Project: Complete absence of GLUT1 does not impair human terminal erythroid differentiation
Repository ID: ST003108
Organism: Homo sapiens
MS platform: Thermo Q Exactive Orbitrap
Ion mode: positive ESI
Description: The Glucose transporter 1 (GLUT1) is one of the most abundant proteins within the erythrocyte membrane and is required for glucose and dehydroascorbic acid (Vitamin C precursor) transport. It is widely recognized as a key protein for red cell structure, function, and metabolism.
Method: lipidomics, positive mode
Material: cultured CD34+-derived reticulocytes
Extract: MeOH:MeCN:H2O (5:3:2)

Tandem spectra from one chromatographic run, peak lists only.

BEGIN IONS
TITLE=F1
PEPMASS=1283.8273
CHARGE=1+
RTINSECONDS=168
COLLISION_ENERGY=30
92.105 100
105.903 23
125.314 28
219.340 26
END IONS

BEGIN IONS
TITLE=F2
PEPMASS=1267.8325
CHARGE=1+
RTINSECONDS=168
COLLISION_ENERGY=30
92.105 100
240.731 27
500.804 25
899.145 29
END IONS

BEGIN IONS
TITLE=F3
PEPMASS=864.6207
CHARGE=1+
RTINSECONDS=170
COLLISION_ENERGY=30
60.082 1
67.055 1
81.070 2
83.086 1
86.097 5
92.103 2
95.086 2
125.000 2
184.073 100
393.336 2
679.564 3
806.563 2
END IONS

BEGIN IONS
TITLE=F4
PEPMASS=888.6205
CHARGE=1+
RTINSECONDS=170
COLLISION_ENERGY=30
73.904 4
86.097 7
92.105 7
118.040 3
127.949 4
184.073 100
304.360 4
581.413 4
848.288 5
876.056 5
END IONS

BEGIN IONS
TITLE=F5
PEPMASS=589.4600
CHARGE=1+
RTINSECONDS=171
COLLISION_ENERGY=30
59.061 100
88.077 9
92.103 28
211.152 10
235.218 9
294.307 9
316.201 10
END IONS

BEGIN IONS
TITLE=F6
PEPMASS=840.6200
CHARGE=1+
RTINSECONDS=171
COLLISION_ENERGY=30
86.097 5
92.100 1
92.106 1
125.000 2
184.073 100
655.560 3
782.568 2
END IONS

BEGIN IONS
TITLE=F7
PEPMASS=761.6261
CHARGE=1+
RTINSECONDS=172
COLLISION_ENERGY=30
53.036 1
60.082 2
86.097 5
125.000 3
184.073 100
361.769 1
522.613 2
565.561 2
625.997 2
END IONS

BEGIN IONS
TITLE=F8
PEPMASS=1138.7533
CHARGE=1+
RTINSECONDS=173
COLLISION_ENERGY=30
219.174 100
660.332 80
731.417 66
783.883 56
828.804 85
END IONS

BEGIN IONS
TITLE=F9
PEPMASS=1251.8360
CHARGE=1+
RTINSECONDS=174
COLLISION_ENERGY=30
88.916 16
92.103 100
226.035 15
404.202 16
519.488 16
672.617 23
961.391 17
1138.450 17
END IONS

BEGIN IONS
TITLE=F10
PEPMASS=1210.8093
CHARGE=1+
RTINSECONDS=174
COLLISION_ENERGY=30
92.105 6
101.967 2
163.112 2
188.083 2
203.106 13
217.159 3
219.174 4
259.141 2
259.169 100
259.197 3
310.069 2
415.172 3
460.767 2
END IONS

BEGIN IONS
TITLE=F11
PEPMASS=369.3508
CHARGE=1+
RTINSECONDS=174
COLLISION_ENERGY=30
57.070 24
92.106 69
95.086 34
107.086 31
109.102 38
118.880 32
147.117 39
161.132 59
181.969 28
243.211 29
353.975 24
357.063 26
369.350 100
END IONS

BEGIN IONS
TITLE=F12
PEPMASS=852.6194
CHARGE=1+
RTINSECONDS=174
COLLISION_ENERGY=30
62.934 20
92.104 100
144.086 20
162.111 21
184.073 94
277.836 23
435.108 21
788.881 23
END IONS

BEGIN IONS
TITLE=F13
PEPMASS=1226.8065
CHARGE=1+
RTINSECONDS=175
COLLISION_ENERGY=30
89.052 24
92.099 51
92.105 100
188.041 23
209.117 28
237.112 38
348.024 23
893.518 35
1150.795 30
END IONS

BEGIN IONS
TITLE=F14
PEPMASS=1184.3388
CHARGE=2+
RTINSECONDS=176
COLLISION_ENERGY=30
164.064 42
184.073 100
227.104 53
438.172 74
457.771 74
647.711 68
673.007 60
922.628 79
928.210 67
944.465 86
END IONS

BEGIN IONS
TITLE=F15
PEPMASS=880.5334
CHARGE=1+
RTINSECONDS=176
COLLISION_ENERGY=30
86.097 100
92.105 66
118.126 67
121.045 64
157.051 77
288.706 69
288.740 72
END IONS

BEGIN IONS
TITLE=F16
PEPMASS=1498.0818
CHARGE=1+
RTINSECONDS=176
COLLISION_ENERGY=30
125.000 7
156.840 2
184.073 100
185.076 6
190.947 3
269.869 3
401.236 3
450.177 3
542.699 3
872.616 3
END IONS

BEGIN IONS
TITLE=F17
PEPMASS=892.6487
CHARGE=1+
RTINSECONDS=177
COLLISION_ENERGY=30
73.071 4
86.097 5
92.100 8
92.106 10
184.073 100
266.853 4
305.238 4
461.535 4
827.230 4
END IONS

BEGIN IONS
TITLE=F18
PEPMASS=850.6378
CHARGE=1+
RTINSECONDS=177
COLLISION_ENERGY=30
101.875 9
184.073 100
296.135 9
323.128 10
670.006 8
829.703 9
END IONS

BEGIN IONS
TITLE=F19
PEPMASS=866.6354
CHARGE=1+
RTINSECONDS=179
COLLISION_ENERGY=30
86.097 6
92.102 2
125.000 3
184.073 100
700.143 1
808.575 2
END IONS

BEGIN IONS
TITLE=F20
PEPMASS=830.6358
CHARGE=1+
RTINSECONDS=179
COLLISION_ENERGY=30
86.097 13
125.001 4
184.073 100
381.046 4
647.505 8
END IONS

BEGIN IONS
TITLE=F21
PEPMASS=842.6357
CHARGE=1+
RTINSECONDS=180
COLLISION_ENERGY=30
75.096 1
84.038 2
86.097 6
92.100 3
92.106 3
125.000 2
184.073 100
261.898 1
504.345 2
628.850 2
784.585 3
END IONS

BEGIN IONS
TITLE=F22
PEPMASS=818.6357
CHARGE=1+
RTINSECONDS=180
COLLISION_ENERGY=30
86.097 5
125.000 2
184.073 100
760.581 3
END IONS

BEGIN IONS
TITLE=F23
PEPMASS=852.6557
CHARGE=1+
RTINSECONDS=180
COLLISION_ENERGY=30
60.082 1
86.097 6
92.102 1
104.107 1
125.000 2
184.073 100
794.600 2
END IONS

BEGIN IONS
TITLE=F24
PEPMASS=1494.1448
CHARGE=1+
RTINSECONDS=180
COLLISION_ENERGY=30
176.983 6
184.073 100
575.375 7
776.975 7
1037.209 8
END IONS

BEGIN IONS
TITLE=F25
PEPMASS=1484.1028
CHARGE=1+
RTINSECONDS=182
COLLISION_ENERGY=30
184.073 100
327.884 11
734.826 13
1352.156 15
1396.195 14
END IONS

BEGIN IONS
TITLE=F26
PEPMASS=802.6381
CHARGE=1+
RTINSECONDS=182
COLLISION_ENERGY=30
92.100 15
92.106 24
151.965 10
184.073 100
738.749 10
END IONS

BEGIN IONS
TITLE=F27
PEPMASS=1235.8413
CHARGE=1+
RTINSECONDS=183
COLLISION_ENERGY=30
92.103 100
93.897 22
99.860 25
128.148 23
128.159 20
199.023 27
253.232 27
307.048 24
435.870 25
451.456 27
529.778 24
535.668 24
666.126 26
735.485 25
END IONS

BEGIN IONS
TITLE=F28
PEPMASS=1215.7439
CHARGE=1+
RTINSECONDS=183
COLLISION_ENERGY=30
92.105 18
135.084 8
262.111 7
610.289 7
625.909 7
682.954 7
1215.748 100
END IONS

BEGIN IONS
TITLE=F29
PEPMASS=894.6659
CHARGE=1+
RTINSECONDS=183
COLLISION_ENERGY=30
69.729 3
77.429 3
79.843 3
81.325 3
86.097 8
88.667 3
92.101 16
97.817 3
103.725 3
172.435 3
184.073 100
196.264 3
END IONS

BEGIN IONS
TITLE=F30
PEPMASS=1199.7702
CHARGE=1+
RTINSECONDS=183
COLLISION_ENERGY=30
88.919 5
92.101 18
219.174 16
921.576 7
1139.199 7
1199.769 100
END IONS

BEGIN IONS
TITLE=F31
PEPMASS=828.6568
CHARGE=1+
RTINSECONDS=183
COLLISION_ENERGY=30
64.996 8
86.886 7
92.100 19
92.106 20
184.073 100
274.287 9
END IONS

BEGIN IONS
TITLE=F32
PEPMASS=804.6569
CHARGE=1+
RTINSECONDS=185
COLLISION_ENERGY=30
86.097 7
92.104 4
104.107 2
184.073 100
600.721 1
746.607 2
END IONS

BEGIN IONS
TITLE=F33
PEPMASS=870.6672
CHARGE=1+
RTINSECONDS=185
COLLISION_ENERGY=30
92.105 8
118.085 2
184.073 100
220.750 3
259.773 3
506.292 3
END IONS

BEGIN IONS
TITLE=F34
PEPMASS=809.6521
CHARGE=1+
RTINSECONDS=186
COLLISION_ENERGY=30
60.082 2
61.038 1
86.097 10
92.105 5
125.000 4
178.890 2
184.073 100
185.076 4
308.763 2
591.950 2
650.291 2
749.448 2
END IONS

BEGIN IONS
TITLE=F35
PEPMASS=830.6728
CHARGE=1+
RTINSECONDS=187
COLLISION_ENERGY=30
86.097 5
92.106 5
184.073 100
187.067 2
314.720 2
378.287 3
437.443 2
552.244 2
END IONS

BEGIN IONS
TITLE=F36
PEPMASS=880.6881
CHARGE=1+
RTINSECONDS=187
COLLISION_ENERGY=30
86.097 8
184.073 100
326.296 4
375.128 4
602.037 4
648.923 4
END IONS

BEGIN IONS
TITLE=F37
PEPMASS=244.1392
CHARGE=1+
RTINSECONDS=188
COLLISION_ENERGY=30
52.996 2
69.997 2
101.009 29
101.950 7
119.019 100
124.024 4
137.030 27
142.035 55
160.045 15
160.987 5
161.066 84
179.041 4
179.076 39
184.082 4
211.937 3
END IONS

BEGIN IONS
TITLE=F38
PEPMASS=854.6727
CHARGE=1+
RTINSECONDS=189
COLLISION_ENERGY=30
184.073 100
455.716 15
463.708 14
519.518 16
546.855 13
672.925 17
END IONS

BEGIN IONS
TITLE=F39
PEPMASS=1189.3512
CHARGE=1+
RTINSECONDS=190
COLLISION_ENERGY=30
137.123 69
143.179 79
808.416 100
1005.951 93
END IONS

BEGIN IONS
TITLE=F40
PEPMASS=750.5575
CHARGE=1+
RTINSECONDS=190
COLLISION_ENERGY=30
88.113 100
92.103 1
END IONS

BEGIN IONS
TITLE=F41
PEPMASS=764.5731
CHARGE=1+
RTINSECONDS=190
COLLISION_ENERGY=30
60.082 4
92.105 1
102.128 100
END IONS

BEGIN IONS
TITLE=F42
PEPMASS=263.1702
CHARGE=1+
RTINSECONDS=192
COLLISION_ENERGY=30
54.973 2
77.920 2
83.952 2
94.082 2
101.009 21
101.950 14
115.954 3
116.070 4
119.019 65
119.961 5
132.138 36
137.029 26
143.055 4
146.154 4
160.045 3
160.987 5
161.042 13
161.066 100
178.996 2
179.053 3
179.076 57
179.957 4
180.018 3
198.031 2
203.113 4
END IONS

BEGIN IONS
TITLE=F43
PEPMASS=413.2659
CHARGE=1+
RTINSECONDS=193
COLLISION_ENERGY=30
59.061 100
65.948 42
81.872 47
292.320 52
413.264 73
END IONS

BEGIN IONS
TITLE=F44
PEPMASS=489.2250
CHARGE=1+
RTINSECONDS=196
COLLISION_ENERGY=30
57.042 20
59.061 58
92.104 100
126.116 27
131.110 27
370.804 27
400.445 25
424.455 25
489.223 65
END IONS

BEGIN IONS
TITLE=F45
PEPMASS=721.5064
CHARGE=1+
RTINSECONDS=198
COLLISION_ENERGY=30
59.061 100
102.857 9
223.879 9
415.786 12
END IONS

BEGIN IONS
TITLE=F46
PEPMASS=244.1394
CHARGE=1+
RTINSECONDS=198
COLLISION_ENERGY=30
92.102 7
100.125 3
101.009 21
101.950 11
115.955 6
119.019 100
119.960 5
124.025 9
136.933 4
137.030 25
142.035 64
142.977 4
146.107 4
160.045 18
160.987 4
161.066 84
179.076 37
179.957 4
184.083 4
END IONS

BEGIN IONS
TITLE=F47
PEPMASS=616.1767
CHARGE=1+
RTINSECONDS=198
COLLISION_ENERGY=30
92.100 73
92.105 100
291.682 57
307.895 51
342.890 69
557.551 53
616.174 98
END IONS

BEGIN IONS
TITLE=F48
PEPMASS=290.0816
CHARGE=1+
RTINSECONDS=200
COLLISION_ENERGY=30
92.101 12
92.106 7
129.883 6
145.967 9
169.086 15
169.966 6
187.977 28
197.911 6
205.988 100
246.019 10
248.035 12
277.833 6
END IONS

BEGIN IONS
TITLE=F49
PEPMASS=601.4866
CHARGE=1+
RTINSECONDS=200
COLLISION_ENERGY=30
92.104 100
92.974 51
100.886 37
151.902 41
176.885 37
282.052 40
403.108 39
514.570 39
END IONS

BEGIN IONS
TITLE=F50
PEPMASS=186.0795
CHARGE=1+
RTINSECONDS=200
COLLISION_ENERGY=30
51.968 20
60.089 21
66.030 21
112.082 26
114.901 25
116.051 23
121.017 100
139.027 36
144.033 32
162.043 25
175.028 25
END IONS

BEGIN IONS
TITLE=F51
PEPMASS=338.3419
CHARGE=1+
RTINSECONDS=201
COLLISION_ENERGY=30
57.071 23
69.071 20
71.086 21
81.071 19
83.086 20
95.086 23
111.117 23
256.264 37
304.778 22
338.340 100
END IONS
